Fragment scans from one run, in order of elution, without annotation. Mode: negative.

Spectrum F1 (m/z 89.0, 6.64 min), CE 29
88.8 100% | 77.1 1%

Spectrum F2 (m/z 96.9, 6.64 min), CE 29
96.7 100% | 52.7 3%

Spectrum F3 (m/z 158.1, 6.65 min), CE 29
158.1 100% | 112.9 2% | 138.9 2% | 115.0 1% | 114.0 1%

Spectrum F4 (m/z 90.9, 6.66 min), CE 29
90.8 100% | 88.9 1%

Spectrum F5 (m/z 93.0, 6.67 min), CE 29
92.7 100% | 74.1 1% | 90.1 1%

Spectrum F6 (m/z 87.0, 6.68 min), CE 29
86.8 100% | 85.9 9%

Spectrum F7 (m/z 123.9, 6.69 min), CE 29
61.6 100% | 79.7 61% | 123.8 27% | 104.8 10% | 104.0 6% | 78.8 4% | 91.7 3% | 92.8 3% | 90.7 2% | 105.9 1%

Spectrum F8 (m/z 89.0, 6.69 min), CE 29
88.7 100%

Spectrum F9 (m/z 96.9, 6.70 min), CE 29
96.7 100% | 52.6 3% | 78.0 1%

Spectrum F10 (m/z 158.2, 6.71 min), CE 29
158.1 100% | 139.0 2% | 112.9 2% | 96.9 1%

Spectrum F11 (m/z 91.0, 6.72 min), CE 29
90.8 100% | 60.9 1% | 77.9 1%

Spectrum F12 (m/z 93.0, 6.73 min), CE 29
92.8 100% | 60.8 2% | 73.8 1% | 91.0 1% | 74.9 1% | 60.0 1%

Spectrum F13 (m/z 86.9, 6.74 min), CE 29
86.8 100% | 85.9 10%

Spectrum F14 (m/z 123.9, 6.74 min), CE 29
61.7 100% | 79.6 58% | 123.9 27% | 105.0 10% | 105.9 3% | 103.9 3% | 91.8 2% | 59.7 2% | 78.0 1%

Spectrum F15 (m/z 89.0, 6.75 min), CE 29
88.7 100% | 75.9 1%

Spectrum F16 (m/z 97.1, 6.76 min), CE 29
52.7 100%

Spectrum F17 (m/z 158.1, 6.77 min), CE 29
158.1 100% | 112.9 2% | 138.9 2%

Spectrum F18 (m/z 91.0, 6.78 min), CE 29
90.9 100% | 88.8 1%

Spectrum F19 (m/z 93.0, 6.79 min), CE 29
92.8 100% | 90.8 2% | 74.0 1%

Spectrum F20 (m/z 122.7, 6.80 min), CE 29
122.9 100% | 105.0 15% | 93.8 5% | 103.9 5% | 103.0 4%

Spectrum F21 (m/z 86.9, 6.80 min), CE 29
86.7 100% | 85.9 11%

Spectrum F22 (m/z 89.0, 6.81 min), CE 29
88.8 100% | 74.9 1% | 70.9 1% | 76.0 1%

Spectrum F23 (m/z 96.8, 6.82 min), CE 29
96.8 100% | 52.7 4%

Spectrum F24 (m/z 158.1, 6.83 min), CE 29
158.1 100% | 112.9 2% | 139.0 1%

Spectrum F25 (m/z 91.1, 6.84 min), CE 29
90.8 100% | 88.9 1%

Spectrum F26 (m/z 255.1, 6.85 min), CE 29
255.2 100% | 237.2 30% | 232.8 24% | 240.9 14% | 245.9 12% | 225.0 9% | 241.8 9% | 238.3 9% | 210.9 7% | 235.7 5% | 243.0 5% | 195.1 4% | 239.3 3% | 193.0 3% | 148.0 3% | 196.1 3% | 150.9 2% | 228.2 2%

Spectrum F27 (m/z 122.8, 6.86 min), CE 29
122.8 100% | 104.9 8% | 103.9 4% | 59.8 4% | 93.8 3% | 105.9 3% | 58.8 3% | 94.8 3% | 77.8 2% | 91.9 1%

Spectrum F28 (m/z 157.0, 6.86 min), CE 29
157.0 100% | 112.8 4% | 138.9 3% | 114.0 1% | 138.1 1% | 111.9 1% | 140.1 1% | 116.9 1%

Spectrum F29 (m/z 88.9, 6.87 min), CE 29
88.8 100% | 78.0 1%

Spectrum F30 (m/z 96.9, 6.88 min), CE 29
96.8 100% | 52.8 3% | 78.9 1%

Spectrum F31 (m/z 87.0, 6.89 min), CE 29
86.7 100% | 86.0 13%

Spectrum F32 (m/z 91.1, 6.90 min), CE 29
90.7 100% | 88.8 1% | 58.9 1% | 72.9 1%

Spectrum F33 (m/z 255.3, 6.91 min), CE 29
255.2 100% | 237.0 35% | 242.8 19% | 241.6 19% | 238.5 14% | 212.4 11% | 230.8 10% | 211.1 10% | 245.7 6% | 193.2 6% | 235.0 4% | 227.0 4% | 244.6 3% | 209.8 3% | 131.0 3% | 195.9 3% | 143.8 3% | 226.3 3%

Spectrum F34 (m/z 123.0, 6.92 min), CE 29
122.8 100% | 104.8 13% | 58.8 9% | 103.9 9% | 77.8 5% | 93.4 4% | 105.9 3% | 91.6 3% | 59.6 3% | 80.0 1%

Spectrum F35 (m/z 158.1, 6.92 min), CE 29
158.1 100% | 112.8 2% | 138.9 2% | 114.0 1% | 128.9 1% | 111.0 1%

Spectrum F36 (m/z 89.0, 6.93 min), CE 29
88.7 100% | 70.9 1% | 58.9 1% | 74.9 1%

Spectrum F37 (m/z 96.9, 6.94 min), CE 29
96.7 100% | 52.7 4%

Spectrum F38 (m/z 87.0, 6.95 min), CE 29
86.7 100% | 59.0 1%

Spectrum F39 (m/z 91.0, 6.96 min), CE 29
90.8 100% | 88.8 1% | 77.0 1% | 72.9 1%

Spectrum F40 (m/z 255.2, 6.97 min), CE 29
255.3 100% | 240.8 25% | 237.2 24% | 234.0 15% | 245.0 7% | 211.1 5% | 191.1 5% | 227.2 5% | 228.1 3% | 211.8 3% | 208.9 2% | 138.0 2% | 214.3 2% | 241.9 2% | 88.9 2% | 98.9 2% | 212.9 1% | 219.4 1%

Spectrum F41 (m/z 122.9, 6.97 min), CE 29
122.9 100% | 104.7 8% | 77.7 7% | 58.6 4% | 103.9 3% | 59.9 3% | 93.7 2% | 94.9 2%

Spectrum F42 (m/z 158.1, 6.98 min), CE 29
158.0 100% | 112.9 2% | 138.9 2% | 141.0 1% | 112.0 1% | 110.9 1%

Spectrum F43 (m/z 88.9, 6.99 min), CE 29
88.7 100% | 87.9 8%

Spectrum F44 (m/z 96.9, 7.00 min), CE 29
96.7 100% | 52.7 3%

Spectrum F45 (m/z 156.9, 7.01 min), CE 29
157.0 100% | 112.9 3% | 138.9 3% | 114.0 1% | 111.0 1% | 128.0 1% | 112.0 1%

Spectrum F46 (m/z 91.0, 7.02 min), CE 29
90.7 100% | 88.9 2% | 70.9 1%

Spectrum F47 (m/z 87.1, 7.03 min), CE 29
86.7 100% | 86.0 8%

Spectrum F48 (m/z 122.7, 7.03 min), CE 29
122.8 100% | 105.0 8% | 103.7 7% | 86.0 3% | 94.8 3% | 77.9 2% | 108.1 2%

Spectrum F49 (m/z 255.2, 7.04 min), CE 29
255.3 100% | 237.0 62% | 211.1 16% | 215.0 13% | 234.0 13% | 210.5 10% | 242.0 9% | 238.1 9% | 225.1 9% | 240.8 7% | 239.0 7% | 231.9 6% | 223.1 6% | 245.2 5% | 112.8 3% | 240.1 3% | 155.0 3% | 192.8 2%

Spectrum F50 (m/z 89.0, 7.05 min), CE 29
88.7 100%

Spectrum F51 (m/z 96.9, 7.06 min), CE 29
96.7 100% | 52.7 3%

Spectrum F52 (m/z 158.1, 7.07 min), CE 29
158.0 100% | 138.8 2% | 112.9 2% | 96.8 1% | 140.0 1%

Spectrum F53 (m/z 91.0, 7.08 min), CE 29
90.8 100% | 88.8 1% | 76.9 1% | 60.9 1%

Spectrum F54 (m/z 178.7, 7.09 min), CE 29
134.7 100% | 160.9 14% | 119.0 3% | 179.1 2% | 142.8 2% | 89.0 2% | 150.8 1% | 149.1 1% | 100.8 1%

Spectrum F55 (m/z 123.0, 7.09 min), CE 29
122.8 100% | 104.7 29% | 59.0 11% | 77.8 7% | 79.8 5% | 93.9 5% | 103.8 3% | 61.7 3% | 79.0 2% | 81.9 2%

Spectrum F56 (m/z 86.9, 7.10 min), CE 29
86.8 100% | 86.0 9%

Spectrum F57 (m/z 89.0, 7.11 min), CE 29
88.7 100% | 70.9 1% | 58.9 1%

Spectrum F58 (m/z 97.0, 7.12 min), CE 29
96.6 100% | 52.6 3%

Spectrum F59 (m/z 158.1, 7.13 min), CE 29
158.0 100% | 112.8 3% | 138.9 2% | 128.9 1% | 96.9 1% | 141.0 1% | 111.1 1%

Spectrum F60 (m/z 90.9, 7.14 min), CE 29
90.7 100% | 70.9 1% | 59.9 1%

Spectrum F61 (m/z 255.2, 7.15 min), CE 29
255.1 100% | 237.2 33% | 231.7 17% | 234.2 12% | 238.0 12% | 242.1 10% | 236.6 9% | 227.2 7% | 197.9 6% | 211.3 6% | 229.2 6% | 246.1 5% | 245.0 4% | 170.0 4% | 109.8 4% | 209.1 3% | 81.1 3% | 212.3 3%

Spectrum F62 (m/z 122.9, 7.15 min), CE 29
123.0 100% | 104.8 22% | 105.7 7% | 93.7 6% | 103.9 5% | 77.4 4% | 95.0 1%

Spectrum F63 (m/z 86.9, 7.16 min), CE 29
86.7 100% | 85.9 11%

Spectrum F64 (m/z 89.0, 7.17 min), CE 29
88.7 100% | 88.0 9%

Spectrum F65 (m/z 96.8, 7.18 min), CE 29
96.8 100% | 52.7 3%

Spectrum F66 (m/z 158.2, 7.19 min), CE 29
158.1 100% | 112.9 2% | 138.9 2% | 114.8 1% | 111.0 1%

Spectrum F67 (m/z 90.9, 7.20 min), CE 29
90.6 100% | 88.9 2% | 70.9 1%

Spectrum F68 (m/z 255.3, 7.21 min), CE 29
255.2 100% | 237.2 24% | 231.0 10% | 238.4 10% | 227.9 8% | 250.9 6% | 214.8 6% | 240.6 5% | 234.2 4% | 211.0 3% | 216.0 3% | 242.4 3% | 108.9 3% | 210.1 2% | 226.8 2% | 225.3 2% | 212.9 2% | 130.1 2%

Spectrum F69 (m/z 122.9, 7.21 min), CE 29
123.0 100% | 104.8 7% | 59.9 5% | 103.9 5% | 79.4 4% | 93.8 3% | 58.8 2% | 101.9 2% | 93.0 1%

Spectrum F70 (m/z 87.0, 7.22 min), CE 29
86.7 100% | 85.9 7%

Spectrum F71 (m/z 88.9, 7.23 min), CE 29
88.8 100% | 88.0 9%

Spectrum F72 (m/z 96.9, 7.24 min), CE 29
96.6 100% | 52.8 3%

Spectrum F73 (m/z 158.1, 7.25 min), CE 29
158.0 100% | 112.7 3% | 139.0 3% | 111.2 1% | 139.9 1%

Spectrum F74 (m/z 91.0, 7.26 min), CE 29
90.7 100% | 61.0 1% | 60.0 1%

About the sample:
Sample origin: Nicotiana tabacum
Sample: material: leaf; method: LC-MS negative ion mode, Thermo LTQ; strain: White Burley
Dataset: M-CMV infected Nicotiana tabacum
Repository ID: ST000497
